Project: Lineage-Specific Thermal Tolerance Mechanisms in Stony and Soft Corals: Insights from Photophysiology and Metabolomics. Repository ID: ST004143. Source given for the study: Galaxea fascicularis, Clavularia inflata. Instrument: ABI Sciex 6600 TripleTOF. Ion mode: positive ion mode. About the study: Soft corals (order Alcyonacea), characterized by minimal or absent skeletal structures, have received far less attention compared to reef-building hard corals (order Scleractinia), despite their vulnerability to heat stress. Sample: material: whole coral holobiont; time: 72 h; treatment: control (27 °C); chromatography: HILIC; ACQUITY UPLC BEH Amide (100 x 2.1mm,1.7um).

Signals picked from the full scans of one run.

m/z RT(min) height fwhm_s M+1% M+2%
560.416 1.71 5.4e6 7 31 -
176.058 1.71 2.4e6 28 - -
723.319 1.71 1.3e6 39 - -
367.284 1.72 1.6e7 6 27 -
349.274 1.72 1.1e7 5 29 -
582.398 1.72 2.4e6 7 40 -
331.263 1.72 2.4e6 6 - -
87.068 1.72 1.2e6 30 - -
524.393 1.72 1.1e6 13 - -
325.237 1.73 3.6e6 7 - -
233.190 1.73 1.7e6 6 - -
610.455 1.73 1.2e6 6 - -
820.572 1.74 1.1e7 24 - -
336.239 1.74 2.9e6 12 - -
450.379 1.74 1.4e6 7 - -
188.118 1.74 1.4e6 47 - -
127.058 1.74 1.2e6 7 - -
363.250 1.76 7.6e6 15 16 -
584.354 1.76 2.0e6 7 - -
318.229 1.76 1.4e6 11 - -
582.363 1.77 1.6e6 8 - -
216.124 1.77 1.1e6 10 - -
153.113 1.77 1.1e6 15 - -
818.603 1.78 5.2e6 19 58 -
532.384 1.78 2.1e6 6 - -
790.573 1.78 1.6e6 14 - -
834.578 1.78 1.1e6 9 - -
821.575 1.79 6.2e6 24 - -
403.284 1.79 3.9e6 7 27 -
632.439 1.79 3.4e6 8 50 -
311.237 1.79 1.7e6 5 - -
312.289 1.79 1.3e6 5 - -
587.319 1.79 1.2e6 5 - -
74.096 1.79 1.1e6 16 - -
342.137 1.79 1.1e6 13 - -
294.279 1.80 3.7e6 6 - -
696.541 1.80 1.3e6 13 - -
387.140 1.81 8.0e6 18 18 -
432.280 1.81 2.4e6 8 - -
371.145 1.81 1.8e6 19 - -
771.600 1.81 1.7e6 30 - -
557.351 1.81 1.4e6 7 - -
552.446 1.81 1.3e6 4 - -
557.403 1.81 1.2e6 3 - -
804.585 1.81 1.1e6 8 - -
824.603 1.82 2.9e6 25 59 -
86.060 1.82 1.8e6 48 - -
767.578 1.82 1.7e6 38 - -
523.382 1.82 1.6e6 17 - -
88.076 1.82 1.1e6 22 - -
226.108 1.82 1.1e6 11 - -
990.577 1.82 1.1e6 9 - -
377.268 1.83 1.6e7 6 26 -
822.585 1.83 5.1e6 21 48 -
798.592 1.83 1.4e6 10 - -
817.600 1.83 1.3e6 16 - -
88.112 1.83 1.3e6 12 - -
439.318 1.83 1.1e6 5 - -
285.221 1.84 4.9e6 7 21 -
556.348 1.84 3.9e6 6 - -
561.303 1.84 3.4e6 7 38 -
267.211 1.84 2.4e6 7 - -
800.701 1.84 2.4e6 14 - -
800.681 1.84 2.3e6 11 - -
500.395 1.84 1.7e6 17 - -
394.136 1.84 1.2e6 4 - -
770.596 1.86 8.0e6 26 - -
89.068 1.86 7.5e6 15 - -
280.263 1.86 6.8e6 7 - -
147.092 1.86 1.2e6 47 - -
407.374 1.87 2.6e6 8 - -
750.544 1.87 1.5e6 22 - -
263.237 1.87 1.1e6 6 - -
88.956 1.88 1.5e7 17 - -
88.954 1.88 2.7e6 15 - -
298.274 1.88 2.4e6 8 - -
529.371 1.88 2.0e6 6 - -
89.179 1.88 1.7e6 19 - -
515.319 1.88 1.2e6 5 - -
806.611 1.89 3.0e6 8 53 -
175.148 1.89 2.5e6 8 - -
131.086 1.89 2.0e6 6 - -
524.416 1.89 1.8e6 5 - -
138.066 1.89 1.8e6 123 - -
345.336 1.89 1.8e6 7 - -
119.086 1.89 1.5e6 8 - -
164.082 1.89 1.5e6 54 - -
549.268 1.89 1.4e6 5 - -
133.101 1.89 1.3e6 7 - -
191.154 1.89 1.3e6 33 - -
116.071 1.89 1.3e6 5 - -
282.279 1.90 9.8e6 5 21 -
239.179 1.90 9.1e6 5 - -
215.179 1.90 7.8e6 7 24 -
259.206 1.90 7.2e6 6 23 -
229.195 1.90 6.3e6 6 - -
535.288 1.90 4.7e6 6 - -
794.651 1.90 4.6e6 6 58 -
493.280 1.90 4.5e6 7 35 -
347.222 1.90 4.3e6 7 29 -
313.274 1.90 3.9e6 7 - -
275.200 1.90 3.5e6 7 - -
626.461 1.90 3.5e6 7 45 -
159.117 1.90 3.0e6 6 - -
277.227 1.90 2.4e6 5 - -
300.290 1.90 2.4e6 5 - -
353.269 1.90 2.4e6 8 - -
187.148 1.90 2.0e6 9 - -
600.571 1.90 1.8e6 8 - -
261.221 1.90 1.7e6 3 - -
282.120 1.90 1.7e6 4 - -
654.956 1.90 1.6e6 6 - -
339.191 1.90 1.5e6 3 - -
544.344 1.90 1.5e6 5 - -
117.070 1.90 1.3e6 7 - -
904.593 1.90 1.2e6 27 - -
281.267 1.90 1.2e6 7 - -
163.148 1.90 1.2e6 3 - -
554.333 1.90 1.1e6 6 - -
604.566 1.91 1.4e7 7 45 11
88.625 1.91 4.4e6 7 - -
241.195 1.91 4.0e6 7 - -
542.333 1.91 3.9e6 4 - -
618.581 1.91 3.6e6 5 50 -
173.132 1.91 3.5e6 7 - -
213.164 1.91 2.7e6 7 - -
604.479 1.91 2.6e6 5 - -
632.597 1.91 2.1e6 5 - -
169.101 1.91 1.6e6 6 - -
614.587 1.91 1.6e6 5 - -
85.180 1.91 1.5e6 5 - -
588.232 1.91 1.5e6 8 - -
507.259 1.91 1.5e6 6 - -
547.252 1.91 1.4e6 5 - -
673.233 1.91 1.3e6 7 - -
511.290 1.91 1.3e6 5 - -
820.617 1.91 1.0e6 22 - -
784.612 1.92 9.0e6 35 - -
780.635 1.92 7.9e6 6 60 -
808.621 1.92 6.5e6 34 55 -
530.333 1.92 5.0e6 6 36 -
345.206 1.92 3.9e6 7 33 -
587.229 1.92 3.8e6 9 110 -
230.140 1.92 3.4e6 63 - -
845.607 1.92 3.3e6 16 - -
786.588 1.92 3.3e6 13 63 -
498.380 1.92 3.1e6 11 - -
520.363 1.92 2.4e6 17 - -
470.326 1.92 2.3e6 3 - -
85.399 1.92 2.2e6 27 - -
421.117 1.92 2.1e6 15 - -
473.196 1.92 1.5e6 27 - -
145.101 1.92 1.3e6 6 - -
185.132 1.92 1.3e6 7 - -
810.598 1.93 1.3e7 15 60 -
586.556 1.93 9.1e6 7 46 -
752.603 1.93 7.7e6 8 55 -
940.551 1.93 5.3e6 9 - -
796.585 1.93 4.8e6 10 - -
612.445 1.93 3.8e6 6 - -
276.268 1.93 2.4e6 11 - -
590.463 1.93 2.3e6 6 - -
723.319 1.93 1.7e6 7 - -
775.589 1.93 1.4e6 3 - -
344.352 1.93 1.3e6 8 - -
825.656 1.93 1.3e6 11 - -
160.097 1.93 1.2e6 7 - -
826.593 1.94 8.3e6 15 42 -
772.572 1.94 5.6e6 12 65 -
616.202 1.94 5.3e6 9 - -
780.590 1.94 3.6e6 35 - -
590.551 1.94 3.1e6 7 47 -
785.632 1.94 3.1e6 5 - -
796.521 1.94 1.8e6 11 - -
321.242 1.94 1.8e6 3 - -
862.570 1.94 1.4e6 11 - -
175.050 1.95 6.8e6 38 - -
84.081 1.95 3.4e6 12 - -
979.677 1.95 2.8e6 11 66 -
102.091 1.95 2.6e6 38 - -
339.253 1.95 2.1e6 3 - -
572.540 1.95 2.0e6 5 - -
172.087 1.95 1.9e6 66 - -
452.214 1.95 1.5e6 15 - -
652.254 1.95 1.3e6 10 - -
674.268 1.95 1.2e6 9 - -
161.107 1.95 1.2e6 11 - -
126.058 1.95 1.1e6 3 - -
453.127 1.95 1.1e6 5 - -
242.117 1.97 1.5e7 9 11 -
939.547 1.97 6.9e6 7 - -
472.192 1.97 6.1e6 28 - -
795.501 1.97 5.0e6 5 52 -
221.065 1.97 4.3e6 9 - -
184.108 1.97 3.4e6 5 - -
773.519 1.97 3.3e6 5 - -
222.057 1.97 3.2e6 9 - -
624.439 1.97 2.8e6 10 51 -
324.145 1.97 2.6e6 5 - -
433.107 1.97 2.5e6 8 - -
